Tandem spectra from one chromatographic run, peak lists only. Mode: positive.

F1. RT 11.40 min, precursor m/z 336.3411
98.059; 100
99.059; 29
126.094; 20
140.106; 85
154.118; 33
167.141; 23
168.139; 46
169.138; 19
182.152; 24
194.110; 22
196.167; 28
210.186; 57
218.871; 24
236.874; 34
294.319; 28
313.667; 17
334.278; 32

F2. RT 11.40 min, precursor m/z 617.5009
199.019; 9
274.929; 7
289.940; 7
317.210; 10
331.956; 7
335.216; 100
336.220; 18
337.235; 37
339.250; 8
393.971; 20
455.986; 12
475.996; 9
477.989; 22
540.007; 58
558.022; 14
614.450; 8
615.398; 13
615.461; 92

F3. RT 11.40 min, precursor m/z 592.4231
104.106; 9
150.066; 13
151.077; 60
152.081; 7
175.077; 8
185.141; 7
191.108; 34
285.008; 14
299.062; 11
311.217; 10
312.217; 9
316.196; 11
339.250; 12
355.070; 8
356.065; 9
416.366; 100
417.369; 25
418.364; 12

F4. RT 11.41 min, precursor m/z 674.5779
193.121; 24
195.137; 100
196.138; 24
211.135; 26
317.219; 30
336.326; 34
353.152; 24
373.233; 25
375.249; 28
393.261; 78
395.232; 34
405.226; 24
597.282; 24
671.414; 27
671.485; 34
672.492; 30

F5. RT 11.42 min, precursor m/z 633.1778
223.066; 79
224.064; 45
225.053; 58
226.044; 23
227.040; 39
285.011; 37
286.009; 43
287.008; 57
288.007; 30
299.061; 49
300.061; 31
301.059; 51
355.070; 51
356.072; 45
357.068; 100
358.067; 57
359.024; 22
361.024; 66

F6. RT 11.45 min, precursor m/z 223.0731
118.999; 10
132.956; 22
140.950; 18
155.973; 10
162.973; 12
169.033; 49
176.984; 9
189.024; 13
191.002; 100
192.000; 30
192.997; 20
196.975; 15
207.034; 72
208.031; 22
209.014; 88
210.013; 27
211.013; 14
214.990; 16

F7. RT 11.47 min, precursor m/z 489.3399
93.071; 6
95.084; 6
107.086; 14
109.099; 9
121.103; 7
133.100; 22
144.073; 6
161.122; 6
163.147; 9
175.147; 8
177.166; 10
191.182; 15
205.198; 14
206.153; 8
208.179; 8
369.286; 11
429.299; 100
430.306; 30

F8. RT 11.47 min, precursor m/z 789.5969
184.073; 100
185.076; 6
357.280; 4
358.279; 4
397.272; 21
398.281; 3
399.278; 2
415.283; 24
433.292; 3
786.608; 4
787.576; 3

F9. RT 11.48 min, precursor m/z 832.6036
262.255; 19
263.254; 4
280.264; 14
281.270; 2
313.274; 100
314.277; 22
315.280; 3
357.277; 3
360.229; 17
361.236; 4
404.315; 9
422.324; 19
423.331; 5
434.272; 5
520.301; 3
654.480; 9
672.495; 23
673.498; 6

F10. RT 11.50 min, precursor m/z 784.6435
184.074; 100
185.076; 4
321.257; 2
339.271; 3
357.280; 46
358.285; 13
359.286; 3

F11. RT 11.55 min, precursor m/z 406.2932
85.006; 4
126.036; 100
127.039; 9
133.104; 4
153.028; 4
185.007; 8
189.006; 14
203.020; 5
217.038; 6
301.187; 5

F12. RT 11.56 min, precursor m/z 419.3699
109.065; 4
109.102; 5
123.119; 5
137.059; 45
138.065; 13
149.063; 9
149.093; 5
150.071; 16
163.075; 22
175.075; 10
176.084; 5
177.090; 100
178.092; 17
179.098; 7
189.088; 8
191.113; 11
220.103; 4
402.298; 5

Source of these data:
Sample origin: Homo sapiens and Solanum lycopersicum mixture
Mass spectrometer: maXis
Material: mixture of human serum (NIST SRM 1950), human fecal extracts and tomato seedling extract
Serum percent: 25
Extract: 70/30 methanol/water, SPE Oasis HLB
Data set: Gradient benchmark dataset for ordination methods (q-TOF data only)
